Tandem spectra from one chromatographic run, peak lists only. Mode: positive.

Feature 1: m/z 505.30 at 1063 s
487.233 <1.00> 463.988 <0.24> 458.846 <0.21> 385.273 <0.20> 446.246 <0.16>
325.033 <0.15> 469.498 <0.15> 429.028 <0.09> 478.283 <0.09> 289.032 <0.07>
273.195 <0.06> 445.212 <0.05>

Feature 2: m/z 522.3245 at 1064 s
504.367 <1.00> 486.301 <0.47> 494.175 <0.25> 490.497 <0.22> 381.311 <0.22>
505.240 <0.21> 487.097 <0.20> 443.894 <0.17> 228.847 <0.17> 469.174 <0.17>
464.128 <0.08> 374.857 <0.05> 296.143 <0.05> 423.208 <0.04>

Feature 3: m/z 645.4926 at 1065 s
627.143 <1.00> 627.731 <0.41> 609.098 <0.21> 573.452 <0.13> 613.228 <0.12>
383.141 <0.10> 587.136 <0.09> 614.322 <0.09> 245.221 <0.08> 591.200 <0.08>
398.036 <0.07> 369.289 <0.07> 394.873 <0.06>

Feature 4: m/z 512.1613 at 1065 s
470.899 <1.00> 503.023 <0.96> 477.145 <0.68> 265.105 <0.64> 208.193 <0.61>
454.124 <0.53> 326.366 <0.45> 265.926 <0.45> 234.077 <0.32> 325.248 <0.31>
455.396 <0.31> 347.184 <0.30> 371.309 <0.28> 305.050 <0.28>

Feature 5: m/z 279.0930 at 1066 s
200.971 <1.00> 202.046 <0.60>

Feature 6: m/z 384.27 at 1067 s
317.148 <1.00> 299.138 <0.50> 365.980 <0.33> 361.241 <0.25> 237.275 <0.20>
316.361 <0.16> 173.148 <0.16> 348.867 <0.15> 367.219 <0.12> 239.016 <0.11>
308.922 <0.11> 278.886 <0.10> 303.176 <0.09> 374.696 <0.09>

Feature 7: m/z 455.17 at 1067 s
357.222 <1.00> 436.760 <0.74> 375.082 <0.40> 291.347 <0.22> 412.067 <0.21>
313.305 <0.21> 339.181 <0.20> 436.141 <0.18> 179.005 <0.17> 397.010 <0.17>
419.411 <0.13> 394.240 <0.13> 410.732 <0.13> 321.073 <0.12>

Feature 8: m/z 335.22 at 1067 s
317.071 <1.00> 299.257 <0.26> 289.112 <0.11> 205.056 <0.10> 281.293 <0.07>
318.232 <0.07> 197.032 <0.06> 300.360 <0.06> 184.893 <0.05> 222.990 <0.05>

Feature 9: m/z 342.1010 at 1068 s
333.096 <1.00> 324.116 <0.59> 315.253 <0.30> 301.084 <0.09> 285.178 <0.08>
302.217 <0.08> 323.269 <0.07> 303.339 <0.05> 161.004 <0.05> 145.858 <0.04>

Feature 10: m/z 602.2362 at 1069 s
585.193 <1.00> 558.001 <0.14> 586.055 <0.13> 276.973 <0.09> 279.205 <0.08>
280.145 <0.06> 567.328 <0.04>

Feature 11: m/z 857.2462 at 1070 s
578.946 <1.00> 737.325 <0.39> 838.400 <0.30> 798.994 <0.29> 760.451 <0.26>
705.260 <0.23> 455.173 <0.19> 602.284 <0.15> 839.221 <0.10> 589.167 <0.07>

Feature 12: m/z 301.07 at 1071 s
283.155 <1.00> 282.121 <0.39> 264.211 <0.27> 255.091 <0.15> 258.155 <0.13>
254.119 <0.13> 280.242 <0.11> 156.986 <0.09> 200.214 <0.09> 269.267 <0.09>
210.164 <0.09> 198.146 <0.08> 244.910 <0.07> 272.044 <0.07>

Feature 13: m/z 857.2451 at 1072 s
579.843 <1.00> 822.059 <0.39> 811.845 <0.37> 759.656 <0.31> 635.112 <0.14>

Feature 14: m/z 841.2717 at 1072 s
564.274 <1.00> 563.184 <0.51> 285.047 <0.05>

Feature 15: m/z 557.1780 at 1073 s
280.121 <1.00> 279.064 <0.90> 281.110 <0.19> 541.156 <0.05>

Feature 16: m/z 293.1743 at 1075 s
275.139 <1.00> 215.180 <0.94> 148.912 <0.48> 233.100 <0.44> 219.163 <0.29>
261.153 <0.14> 251.100 <0.12> 220.243 <0.10> 237.115 <0.07> 243.178 <0.07>
279.280 <0.06> 205.037 <0.05> 101.038 <0.05>

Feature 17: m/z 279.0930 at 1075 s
202.019 <1.00> 202.980 <0.48> 200.943 <0.34>

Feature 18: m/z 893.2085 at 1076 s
616.296 <1.00> 617.251 <0.80> 615.230 <0.26> 634.771 <0.09> 876.124 <0.08>
877.010 <0.07> 823.315 <0.05> 848.909 <0.04>

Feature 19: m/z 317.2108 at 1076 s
299.186 <1.00> 281.176 <0.30> 138.959 <0.13> 263.229 <0.13> 229.100 <0.11>
205.083 <0.06> 239.196 <0.05> 271.098 <0.05> 211.073 <0.05> 168.961 <0.05>
215.230 <0.05> 257.195 <0.04> 225.153 <0.04>

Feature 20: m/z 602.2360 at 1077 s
586.122 <1.00> 563.346 <0.56> 280.222 <0.30> 277.844 <0.24> 573.221 <0.24>
568.507 <0.20> 569.080 <0.18> 586.648 <0.15> 313.013 <0.15> 246.197 <0.14>
562.704 <0.13> 421.029 <0.10> 557.369 <0.10> 279.044 <0.09>

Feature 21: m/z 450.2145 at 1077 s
353.010 <1.00> 432.913 <0.84> 373.333 <0.78> 405.263 <0.78> 336.065 <0.68>
318.128 <0.66> 415.220 <0.60> 279.084 <0.41> 219.225 <0.28> 434.320 <0.28>
371.149 <0.27> 396.948 <0.25> 352.400 <0.20> 391.172 <0.19>

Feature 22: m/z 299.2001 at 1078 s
281.156 <1.00> 263.082 <0.44> 239.179 <0.24> 199.055 <0.20> 229.031 <0.16>
253.188 <0.15> 197.077 <0.14> 185.168 <0.13> 221.173 <0.12> 211.010 <0.09>
183.118 <0.09> 171.205 <0.08> 227.168 <0.08> 271.218 <0.08>

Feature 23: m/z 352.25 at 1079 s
334.977 <1.00> 317.061 <0.63> 279.207 <0.38> 298.969 <0.20> 334.143 <0.10>
280.939 <0.10> 218.962 <0.09> 239.253 <0.07> 298.071 <0.07> 268.155 <0.06>
253.029 <0.06> 307.196 <0.06> 257.100 <0.05> 260.977 <0.05>

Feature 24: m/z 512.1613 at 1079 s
472.072 <1.00> 426.348 <0.42> 449.474 <0.31> 494.988 <0.27> 495.670 <0.15>
476.823 <0.13> 367.117 <0.12> 235.220 <0.12> 496.454 <0.11> 263.321 <0.10>
456.366 <0.09> 305.125 <0.08> 453.115 <0.07> 174.951 <0.06>

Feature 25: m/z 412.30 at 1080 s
299.140 <1.00> 317.087 <0.63> 281.208 <0.47> 259.170 <0.39> 223.259 <0.31>
263.095 <0.30> 197.197 <0.22> 291.173 <0.21> 370.210 <0.17> 209.232 <0.16>
243.179 <0.15> 241.249 <0.15> 219.147 <0.15> 245.024 <0.14>

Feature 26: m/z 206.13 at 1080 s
170.106 <1.00> 113.945 <0.05>

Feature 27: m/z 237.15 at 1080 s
219.073 <1.00> 201.077 <0.46> 195.108 <0.36> 183.033 <0.33> 173.148 <0.18>
205.170 <0.10> 157.002 <0.08> 191.080 <0.07> 195.832 <0.07> 177.220 <0.04>
141.024 <0.04>

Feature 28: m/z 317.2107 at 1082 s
300.091 <1.00> 282.238 <0.37> 264.091 <0.14> 301.039 <0.12> 139.085 <0.08>
254.216 <0.07> 230.138 <0.05> 190.071 <0.05> 203.119 <0.05> 236.153 <0.05>

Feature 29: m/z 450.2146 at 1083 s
351.994 <1.00> 369.889 <0.59> 353.088 <0.56> 254.098 <0.44> 334.900 <0.35>
299.132 <0.30> 433.065 <0.26> 316.998 <0.26> 216.966 <0.21> 335.415 <0.17>
415.126 <0.14> 408.264 <0.13> 298.245 <0.11> 432.001 <0.09>

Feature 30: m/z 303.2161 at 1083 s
284.758 <1.00> 267.080 <0.49> 285.266 <0.43> 239.112 <0.17>

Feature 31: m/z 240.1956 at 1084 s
222.113 <1.00> 159.013 <0.37> 177.067 <0.22> 135.092 <0.21> 149.194 <0.18>
219.024 <0.09> 223.024 <0.08> 204.081 <0.07> 195.020 <0.06> 127.924 <0.05>
99.886 <0.05> 142.171 <0.05> 196.059 <0.04> 197.954 <0.04>

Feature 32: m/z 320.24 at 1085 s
302.868 <1.00> 284.784 <0.17> 225.285 <0.08> 256.923 <0.06>

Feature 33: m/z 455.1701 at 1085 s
358.104 <1.00> 437.966 <0.42> 376.331 <0.38> 386.296 <0.23> 423.131 <0.21>
415.066 <0.20> 267.103 <0.19> 259.164 <0.19> 427.771 <0.18> 321.233 <0.18>
305.177 <0.16> 410.143 <0.15> 397.659 <0.14> 438.738 <0.14>

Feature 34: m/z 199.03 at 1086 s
96.962 <1.00> 82.964 <0.98> 157.884 <0.92> 106.955 <0.55> 120.967 <0.48>
92.967 <0.45> 94.987 <0.44> 111.011 <0.43> 80.982 <0.38> 100.048 <0.37>
181.063 <0.31> 128.071 <0.31> 113.959 <0.29> 124.955 <0.27>

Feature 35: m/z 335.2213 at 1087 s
317.226 <1.00> 299.142 <0.69> 281.274 <0.18> 288.995 <0.14> 149.071 <0.10>
316.709 <0.09> 292.977 <0.07> 261.144 <0.07> 271.248 <0.07> 263.267 <0.06>
252.929 <0.06> 241.280 <0.05> 318.288 <0.05> 210.869 <0.04>

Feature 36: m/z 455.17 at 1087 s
357.358 <1.00> 375.314 <0.61> 436.894 <0.57> 259.169 <0.35> 358.938 <0.31>
409.217 <0.26> 410.212 <0.23> 419.147 <0.20> 393.453 <0.13> 281.161 <0.13>
330.978 <0.10> 377.340 <0.09> 368.244 <0.08> 279.012 <0.08>

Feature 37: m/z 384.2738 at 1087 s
366.289 <1.00> 317.122 <0.95> 299.189 <0.62> 331.396 <0.48> 348.720 <0.36>
171.120 <0.27> 312.937 <0.27> 349.241 <0.27> 294.964 <0.25> 251.067 <0.24>
339.150 <0.12> 201.123 <0.12> 234.176 <0.11> 226.117 <0.10>

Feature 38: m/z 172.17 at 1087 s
130.076 <1.00> 115.982 <0.36> 88.885 <0.05>

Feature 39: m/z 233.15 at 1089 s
215.056 <1.00> 159.027 <0.90> 149.038 <0.63> 190.931 <0.56> 121.084 <0.44>
171.145 <0.24> 189.192 <0.15> 177.041 <0.14> 145.009 <0.11> 215.974 <0.09>
173.110 <0.09> 131.112 <0.08> 155.053 <0.07> 175.033 <0.07>

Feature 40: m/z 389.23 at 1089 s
371.218 <1.00> 357.248 <0.65> 319.191 <0.64> 359.235 <0.35> 291.096 <0.23>
361.172 <0.12> 352.960 <0.11> 181.156 <0.10> 258.956 <0.10> 331.172 <0.10>
326.373 <0.10> 208.236 <0.09> 149.131 <0.08> 269.290 <0.08>

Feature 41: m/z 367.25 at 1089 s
348.995 <1.00> 299.236 <0.29> 331.038 <0.14> 317.256 <0.14> 217.014 <0.11>
263.186 <0.08> 281.150 <0.06> 326.049 <0.06> 293.243 <0.05> 313.270 <0.05>

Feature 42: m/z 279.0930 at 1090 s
200.967 <1.00> 202.009 <0.98> 219.279 <0.06> 220.261 <0.05>

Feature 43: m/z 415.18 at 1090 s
397.043 <1.00> 317.114 <0.67> 335.188 <0.48> 299.284 <0.39> 387.359 <0.22>
126.953 <0.18> 223.192 <0.17> 395.903 <0.15> 215.230 <0.13> 329.153 <0.12>
350.995 <0.12> 379.461 <0.11> 212.087 <0.10> 212.961 <0.09>

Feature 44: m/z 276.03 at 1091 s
234.817 <1.00> 258.200 <0.21> 159.061 <0.16> 216.182 <0.15> 215.267 <0.14>
231.104 <0.14> 236.250 <0.09> 106.961 <0.08> 217.152 <0.08> 247.224 <0.07>
257.300 <0.07> 190.988 <0.06> 252.982 <0.06> 193.036 <0.05>

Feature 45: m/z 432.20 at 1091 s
414.170 <1.00> 372.232 <0.88> 390.454 <0.68> 373.287 <0.60> 317.063 <0.51>
352.377 <0.46> 316.190 <0.43> 299.119 <0.39> 351.834 <0.35> 369.397 <0.34>
368.812 <0.33> 415.098 <0.33> 333.724 <0.31> 169.137 <0.27>

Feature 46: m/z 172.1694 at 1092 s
131.122 <1.00> 131.938 <0.83> 116.947 <0.28> 130.013 <0.25> 115.994 <0.20>

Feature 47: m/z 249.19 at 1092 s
231.156 <1.00> 175.128 <0.88> 192.944 <0.48> 207.071 <0.27> 203.213 <0.18>
208.040 <0.11> 212.999 <0.08> 151.085 <0.07> 137.117 <0.07> 187.142 <0.06>
174.096 <0.05>

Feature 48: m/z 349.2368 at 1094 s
299.156 <1.00> 331.050 <0.97> 317.187 <0.58> 281.195 <0.23> 313.237 <0.15>
331.936 <0.13> 243.255 <0.11> 270.930 <0.11> 193.136 <0.08> 295.091 <0.08>
215.210 <0.08> 303.363 <0.08> 217.259 <0.08> 257.141 <0.08>

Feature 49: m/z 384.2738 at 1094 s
318.138 <1.00> 300.102 <0.61> 367.121 <0.52> 368.074 <0.49> 348.856 <0.33>
279.108 <0.29> 349.993 <0.23> 252.079 <0.22> 332.251 <0.20> 366.270 <0.17>
339.258 <0.16> 317.038 <0.16> 314.086 <0.15> 309.248 <0.15>

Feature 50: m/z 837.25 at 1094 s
601.072 <1.00> 583.346 <0.57> 365.222 <0.32> 749.100 <0.20> 755.044 <0.07>
347.070 <0.04> 799.416 <0.04>

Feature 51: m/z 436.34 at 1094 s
391.115 <1.00> 148.978 <0.10> 418.223 <0.07> 394.945 <0.07> 265.106 <0.06>

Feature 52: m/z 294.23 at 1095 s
277.060 <1.00> 276.185 <0.15> 253.081 <0.14> 278.044 <0.08> 248.742 <0.05>
219.010 <0.04>

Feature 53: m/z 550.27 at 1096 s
513.898 <1.00> 491.285 <0.66> 532.257 <0.58> 503.924 <0.42> 483.018 <0.37>
433.814 <0.31> 354.152 <0.31> 514.942 <0.29> 531.167 <0.28> 412.883 <0.19>
509.275 <0.18> 503.201 <0.18> 490.333 <0.05>

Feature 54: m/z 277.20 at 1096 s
171.160 <1.00> 259.187 <0.44> 235.183 <0.13> 235.970 <0.10> 169.030 <0.08>
230.999 <0.05> 107.059 <0.05> 232.091 <0.05> 268.139 <0.04>

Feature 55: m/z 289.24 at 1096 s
256.978 <1.00> 270.975 <0.96> 248.062 <0.28> 145.061 <0.17> 243.178 <0.10>
214.923 <0.10> 158.961 <0.05> 225.198 <0.05> 149.090 <0.04>

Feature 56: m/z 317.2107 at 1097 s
299.204 <1.00> 281.238 <0.23> 263.210 <0.13> 205.118 <0.09> 203.151 <0.08>
187.218 <0.06> 189.128 <0.06> 271.199 <0.06> 185.209 <0.05> 183.118 <0.05>
229.132 <0.04> 201.144 <0.04> 197.152 <0.04> 253.209 <0.04>

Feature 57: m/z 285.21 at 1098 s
267.010 <1.00> 249.115 <0.35> 240.267 <0.11> 156.948 <0.07> 267.998 <0.06>
241.226 <0.05> 172.852 <0.05> 215.016 <0.04>

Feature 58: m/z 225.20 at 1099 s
100.022 <1.00> 207.066 <0.18> 126.057 <0.07> 210.105 <0.07> 143.038 <0.06>
108.891 <0.06> 123.050 <0.06> 183.968 <0.05> 151.086 <0.05>

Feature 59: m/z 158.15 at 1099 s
101.984 <1.00> 116.839 <0.38> 116.005 <0.08> 56.994 <0.05>

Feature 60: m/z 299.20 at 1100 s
281.183 <1.00> 263.181 <0.49> 257.117 <0.20> 211.233 <0.19> 239.219 <0.17>
182.950 <0.13> 253.269 <0.11> 185.063 <0.10> 145.068 <0.10> 181.156 <0.09>
196.979 <0.09> 219.186 <0.08> 194.916 <0.07> 171.161 <0.07>

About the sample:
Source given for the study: sea water
MS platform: TSQ Vantage (Thermo Scientific)
Run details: material: surface seawater; setting: coastal bay, surface water; method: reverse phase LC, TSQ Vantage SRM, ESI
Study: MetaboLights MTBLS293 - GNPS Metabolites from surface seawater collected in Narragansett Bay
